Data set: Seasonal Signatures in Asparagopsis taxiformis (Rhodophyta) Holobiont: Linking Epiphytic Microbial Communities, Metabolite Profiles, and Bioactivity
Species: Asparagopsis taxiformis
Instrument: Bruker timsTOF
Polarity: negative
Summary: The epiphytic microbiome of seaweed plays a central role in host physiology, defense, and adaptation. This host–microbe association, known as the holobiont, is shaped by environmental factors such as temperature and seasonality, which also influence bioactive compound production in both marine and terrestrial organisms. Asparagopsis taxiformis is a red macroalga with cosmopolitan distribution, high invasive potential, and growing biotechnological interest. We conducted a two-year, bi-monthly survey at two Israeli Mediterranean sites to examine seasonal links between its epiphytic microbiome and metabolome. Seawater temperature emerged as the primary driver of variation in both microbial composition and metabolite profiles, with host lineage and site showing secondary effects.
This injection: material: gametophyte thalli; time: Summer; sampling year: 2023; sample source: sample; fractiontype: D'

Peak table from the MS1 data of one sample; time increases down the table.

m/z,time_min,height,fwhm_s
276.8195,6.66,1.6e4,19
328.9223,6.66,1.0e4,17
456.6942,6.66,9.1e3,6
265.1086,6.66,7.8e3,7
160.8432,6.69,3.7e4,7
265.1484,6.69,9.7e3,8
465.6948,6.69,7.4e3,7
540.5725,6.69,6.1e3,6
542.5702,6.69,5.9e3,7
238.7539,6.71,1.1e5,7
240.7519,6.71,1.1e5,7
586.5188,6.71,9.3e4,6
584.5208,6.71,7.3e4,6
588.5169,6.71,6.8e4,6
424.6680,6.71,3.8e4,7
236.7559,6.71,3.6e4,7
242.7498,6.71,3.4e4,7
582.5229,6.71,3.0e4,6
590.5151,6.71,2.6e4,6
426.6660,6.71,2.5e4,6
162.8411,6.71,1.9e4,7
344.7595,6.71,1.8e4,7
346.7574,6.71,1.8e4,7
158.8452,6.71,1.7e4,8
528.5808,6.71,9.2e3,13
442.6785,6.71,8.9e3,7
504.5947,6.71,7.8e3,6
444.6760,6.71,7.3e3,6
348.7554,6.71,7.0e3,6
506.5927,6.71,7.0e3,7
342.7615,6.71,6.4e3,6
776.4458,6.74,8.7e3,8
778.4432,6.74,7.5e3,6
288.7382,6.78,8.5e3,57
286.7402,6.79,1.8e4,52
284.7421,6.79,1.0e4,52
276.7996,6.81,9.6e3,62
211.1342,6.83,9.6e3,7
688.4965,6.83,7.6e3,6
690.4948,6.83,7.2e3,6
378.7293,6.85,1.0e4,7
376.7315,6.85,9.5e3,8
311.1691,6.89,1.0e4,12
286.8388,6.91,3.9e4,7
258.8438,6.91,2.6e4,12
284.8408,6.91,2.2e4,7
288.8370,6.91,2.0e4,7
332.7285,6.91,1.3e4,14
334.7264,6.91,1.2e4,15
260.8418,6.91,1.2e4,12
256.8459,6.91,1.2e4,12
466.6474,6.91,1.2e4,17
596.6535,6.91,7.8e3,7
601.7872,6.93,4.8e4,8
599.7888,6.93,3.3e4,8
605.7825,6.93,8.8e3,8
597.7913,6.93,8.4e3,8
584.5036,6.96,2.2e4,8
238.7538,6.99,1.0e5,8
240.7518,6.99,1.0e5,8
538.5820,6.99,1.0e5,7
536.5842,6.99,5.5e4,7
542.5780,6.99,5.4e4,7
236.7559,6.99,3.6e4,8
242.7496,6.99,3.5e4,8
300.8368,6.99,3.1e4,7
424.6678,6.99,1.8e4,8
666.4272,6.99,1.8e4,7
664.4292,6.99,1.8e4,7
582.5052,6.99,1.7e4,7
586.5015,6.99,1.6e4,7
298.8387,6.99,1.6e4,7
302.8346,6.99,1.5e4,7
422.6693,6.99,1.3e4,7
668.4252,6.99,1.2e4,7
426.6659,6.99,1.2e4,8
612.6191,6.99,1.2e4,7
662.4307,6.99,1.1e4,7
544.5756,6.99,1.1e4,7
614.6168,6.99,1.1e4,7
534.5860,6.99,1.1e4,7
304.8320,6.99,9.5e3,9
306.8299,6.99,8.7e3,9
580.5075,6.99,7.5e3,5
634.5215,6.99,6.8e3,7
616.6137,6.99,6.3e3,7
387.8652,7.02,1.3e4,6
525.0184,7.02,9.7e3,6
385.8673,7.02,8.0e3,6
389.8637,7.02,7.1e3,6
392.8458,7.04,6.3e3,6
199.1707,7.06,1.1e4,6
390.8478,7.06,6.1e3,8
842.3561,7.12,1.1e4,8
350.7528,7.12,7.6e3,6
348.7546,7.12,7.5e3,8
574.5409,7.14,1.7e4,7
572.5428,7.14,1.6e4,8
470.7252,7.14,1.4e4,8
844.3536,7.14,1.3e4,8
325.1847,7.14,1.2e4,11
846.3519,7.14,1.2e4,8
576.5390,7.14,1.1e4,8
570.5456,7.14,7.6e3,7
334.7977,7.14,6.0e3,7
618.4907,7.18,3.6e5,7
616.4928,7.18,2.8e5,7
378.7471,7.18,1.5e5,8
614.4948,7.18,1.1e5,7
622.4863,7.18,1.1e5,7
382.7430,7.18,5.4e4,7
376.7490,7.18,5.3e4,8
692.5262,7.18,4.2e4,7
690.5293,7.18,3.1e4,7
678.5116,7.18,2.8e4,7
680.5097,7.18,2.1e4,7
676.5143,7.18,2.0e4,7
612.4970,7.18,1.7e4,7
300.8367,7.18,1.5e4,8
286.8213,7.18,1.5e4,7
696.5170,7.18,1.5e4,7
190.8811,7.18,1.3e4,7
688.5317,7.18,1.3e4,7
192.8788,7.18,1.3e4,7
714.4308,7.18,1.2e4,7
712.4328,7.18,1.1e4,7
682.5069,7.18,9.0e3,7
302.8344,7.18,8.9e3,7
284.8229,7.18,8.7e3,7
674.5166,7.18,8.2e3,7
288.8190,7.18,7.5e3,7
298.8385,7.18,7.4e3,8
716.4285,7.18,7.3e3,7
710.4344,7.18,7.3e3,7
351.0469,7.18,7.2e3,5
116.9286,7.21,3.0e4,110
293.1785,7.21,8.3e3,8
206.9503,7.21,6.5e3,149
575.7315,7.24,2.0e4,6
573.7333,7.24,1.4e4,6
456.6402,7.24,8.4e3,6
458.6380,7.24,6.4e3,6
454.6423,7.24,6.3e3,6
666.4777,7.26,1.1e4,7
664.4785,7.26,9.9e3,6
343.1919,7.26,6.1e3,6
228.9322,7.27,9.5e3,143
716.5453,7.29,7.3e3,10
718.5439,7.29,6.2e3,9
365.2086,7.33,8.6e4,6
334.8968,7.33,7.3e3,115
294.9042,7.33,6.4e3,140
188.9396,7.37,1.8e4,154
339.2004,7.39,9.6e3,10
172.8432,7.40,8.7e3,22
794.4558,7.46,6.3e3,14
796.4540,7.46,5.9e3,15
698.5172,7.54,6.3e3,41
213.1863,7.54,6.0e3,6
280.8283,7.58,1.0e4,10
470.7564,7.61,1.2e4,5
473.2832,7.61,9.8e3,5
468.7582,7.61,6.6e3,6
472.7545,7.63,6.6e3,5
122.9677,7.70,6.6e3,154
299.2023,7.79,1.5e4,5
289.0101,7.81,8.1e3,5
447.1385,7.86,9.1e3,8
233.1551,7.88,2.9e4,6
239.2020,7.90,1.0e4,7
247.1704,7.90,8.2e3,5
255.2334,7.97,3.9e4,10
227.2019,8.02,4.1e5,6
638.5136,8.04,4.6e4,6
636.5158,8.04,3.6e4,6
634.5174,8.04,1.4e4,6
642.5097,8.04,1.4e4,6
686.4997,8.04,1.2e4,5
160.8432,8.04,1.2e4,7
684.5016,8.04,1.1e4,5
240.7518,8.04,9.6e3,7
238.7538,8.04,9.5e3,7
162.8412,8.04,6.6e3,7
688.4978,8.04,6.6e3,5
158.8453,8.04,6.3e3,7
682.5035,8.04,6.0e3,7
696.5192,8.08,8.8e3,11
694.5212,8.08,6.8e3,25
205.1600,8.28,1.2e6,6
253.2178,8.36,1.6e5,10
281.2492,8.44,1.1e4,13
241.2177,8.51,1.3e5,7
353.3066,8.55,1.8e4,6
279.2334,8.57,3.0e4,6
664.8233,8.57,2.7e4,5
662.8252,8.57,1.9e4,5
484.3059,8.67,6.3e3,6
352.3228,8.79,1.8e4,6
412.3440,8.79,1.2e4,6
351.2910,8.79,7.7e3,8
534.3038,8.79,6.4e3,5
267.2335,8.81,3.2e4,10
350.3071,8.85,9.0e3,14
428.3388,8.85,7.7e3,9
255.2335,8.97,4.9e6,7
533.4563,8.97,1.5e4,6
295.2262,8.97,1.3e4,7
585.5295,9.00,4.2e4,7
323.2212,9.00,1.1e4,8
337.2368,9.00,7.0e3,7
676.2724,9.10,8.2e3,35
408.2683,9.12,2.5e4,64
409.2655,9.12,9.2e3,63
690.2844,9.15,2.7e4,29
303.2336,9.15,1.3e4,8
284.2602,9.15,9.6e3,28
281.2493,9.18,6.1e5,8
331.0573,9.18,4.4e4,7
611.5448,9.18,8.6e3,10
520.3997,9.20,7.1e4,7
506.3858,9.20,2.7e4,7
460.3804,9.20,1.8e4,7
295.2649,9.23,1.3e4,10
695.3127,9.29,5.6e5,7
681.2972,9.29,2.6e5,7
671.2684,9.29,1.1e4,7
447.1350,9.29,9.2e3,7
698.2944,9.29,7.8e3,7
700.3250,9.34,5.8e4,23
680.3187,9.34,8.9e3,25
468.2897,9.34,7.3e3,62
516.2891,9.37,8.1e3,25
686.3095,9.40,9.4e4,23
172.9109,9.40,1.8e4,8
307.2648,9.40,1.5e4,11
407.2660,9.42,8.5e4,64
467.2873,9.42,2.2e4,59
443.2427,9.45,3.1e4,50
269.2493,9.47,1.3e5,8
453.2716,9.47,2.6e4,37
479.3748,9.53,1.1e5,7
465.3589,9.53,2.9e4,7
242.1766,9.59,3.4e4,12
672.2938,9.62,9.7e3,12
658.2781,9.65,1.8e4,12
395.3173,9.67,7.5e3,6
157.1236,9.70,1.8e4,13
295.2649,9.72,1.5e5,12
473.2830,9.87,9.9e3,7
479.3747,9.90,1.5e4,9
791.5451,9.90,6.1e3,35
658.2779,9.93,3.9e4,11
672.2941,9.93,1.5e4,11
283.2648,9.96,1.4e6,7
700.3250,9.96,1.3e5,14
613.5605,9.96,2.8e4,7
640.3040,9.96,1.8e4,14
476.2765,9.96,9.6e3,14
391.0216,9.96,9.0e3,12
496.2825,9.96,8.8e3,14
297.2806,9.96,7.5e3,7
556.3018,9.96,6.7e3,14
686.3094,9.99,3.7e5,14
312.2915,9.99,2.7e4,18
516.2888,9.99,2.2e4,16
676.2796,9.99,1.2e4,14
815.5893,9.99,1.1e4,42
476.3392,10.02,6.0e3,11
801.5738,10.05,1.0e4,42
478.3552,10.14,7.5e3,7
625.3867,10.14,6.4e3,7
445.3692,10.17,1.9e5,9
451.2936,10.23,9.4e3,113
679.3965,10.23,7.9e3,7
375.3271,10.25,1.5e4,5
693.4124,10.28,8.2e3,7
309.2805,10.31,4.1e4,8
311.2959,10.33,3.7e4,7
697.4073,10.36,9.7e3,8
977.6428,10.36,7.1e3,15
963.6263,10.36,6.2e3,15
389.3097,10.42,1.3e5,82
375.2940,10.42,8.4e4,71
367.3585,10.45,2.7e4,14
663.3653,10.48,9.1e3,9
323.2962,10.48,6.8e3,12
686.3091,10.51,1.4e5,15
700.3248,10.51,5.5e4,14
297.2803,10.51,2.6e4,9
676.2785,10.53,1.0e4,14
329.2886,10.59,9.6e4,49
668.3184,10.62,1.3e4,10
479.3741,10.62,7.0e3,9
465.3590,10.62,6.3e3,7
682.3341,10.62,5.9e3,10
720.2951,10.68,6.4e3,15
112.9857,10.71,2.5e4,95
823.5575,10.71,2.3e4,15
623.4532,10.71,2.0e4,7
837.5733,10.71,1.8e4,15
813.5283,10.71,6.6e3,15
695.4276,10.74,2.6e4,9
409.3115,10.74,1.7e4,7
729.4332,10.74,7.2e3,7
519.3911,10.77,2.9e5,99
688.5818,10.77,6.6e4,68
450.2967,10.77,1.7e4,100
326.2705,10.77,1.1e4,9
747.5278,10.77,6.5e3,15
547.4227,10.77,6.5e3,83
832.3240,10.77,6.1e3,27
618.4851,10.80,3.9e4,80
423.4212,10.80,1.2e4,40
162.9826,10.80,1.1e4,8
663.4884,10.80,6.6e3,85
713.4384,10.83,2.6e4,8
172.9107,10.83,2.2e4,8
534.1780,10.83,8.4e3,6
449.2949,10.86,4.4e4,100
831.6756,10.86,9.2e3,71
476.3871,10.86,6.3e3,62
818.3081,10.86,6.1e3,26
336.3277,10.90,1.7e5,8
617.4828,10.90,7.7e4,79
535.4079,10.90,1.7e4,56
396.3486,10.90,1.5e4,8
681.4127,10.90,1.4e4,11
693.4128,10.90,1.4e4,6
306.1998,10.90,9.5e3,84
761.5788,10.90,6.2e3,68
727.4182,10.90,6.1e3,15
654.3027,10.93,3.5e4,8
484.3058,10.93,2.4e4,8
462.3592,10.96,1.2e5,8
380.7146,10.96,1.3e4,46
501.2242,10.99,9.6e3,8
718.3153,11.02,1.0e6,14
473.3856,11.02,2.2e5,65
509.3623,11.02,1.7e5,27
533.4068,11.02,1.3e5,56
687.5790,11.02,1.2e5,70
701.5945,11.02,7.5e4,47
533.3524,11.02,5.3e4,49
305.1979,11.02,4.0e4,82
587.3400,11.02,3.5e4,31
239.0780,11.02,3.3e4,73
785.6699,11.02,2.7e4,56
653.4596,11.02,2.3e4,22
551.3631,11.02,1.9e4,47
593.3743,11.02,1.9e4,49
611.3301,11.02,8.9e3,51
172.8433,11.02,8.5e3,69
569.3295,11.02,6.8e3,22
597.3686,11.02,6.6e3,50
715.6099,11.02,6.5e3,68
578.2693,11.02,6.4e3,16
704.2997,11.05,9.1e5,14
312.2915,11.05,2.8e5,16
694.2710,11.05,2.1e5,13
677.5502,11.05,7.4e4,25
423.0279,11.05,4.6e4,16
773.5422,11.05,3.8e4,12
787.5578,11.05,3.2e4,12
579.3580,11.05,3.0e4,77
641.5736,11.05,2.7e4,47
409.0121,11.05,1.9e4,15
598.2756,11.05,1.7e4,16
365.1645,11.05,1.5e4,70
763.5140,11.05,1.1e4,13
658.2922,11.05,1.1e4,14
479.3746,11.05,1.0e4,9
821.6467,11.05,9.0e3,23
293.1766,11.05,6.3e3,164
705.5806,11.05,6.2e3,23
691.3977,11.08,2.7e4,5
493.3902,11.08,1.7e4,7
648.3121,11.08,1.2e4,10
668.3186,11.08,1.0e4,10
662.3281,11.08,7.5e3,8
311.2962,11.11,1.1e5,8
709.4077,11.11,1.3e4,7
711.4228,11.16,9.5e3,7
242.7906,11.16,8.8e3,6
240.7927,11.16,8.0e3,6
403.3585,11.16,6.3e3,5
337.3118,11.18,3.5e4,7
434.3092,11.20,1.9e4,6
785.3382,11.20,8.0e3,7
305.1807,11.26,7.0e3,8
483.3265,11.29,7.0e3,8
481.3326,11.29,6.6e3,7
460.3439,11.31,3.3e4,6
483.3485,11.33,1.3e4,7
282.2810,11.40,2.2e4,10
686.3094,11.42,1.2e5,11
676.2799,11.42,8.6e3,13
700.3250,11.44,3.9e4,12
491.3746,11.48,7.4e3,8
505.3901,11.48,7.2e3,7
445.3691,11.50,7.2e3,9
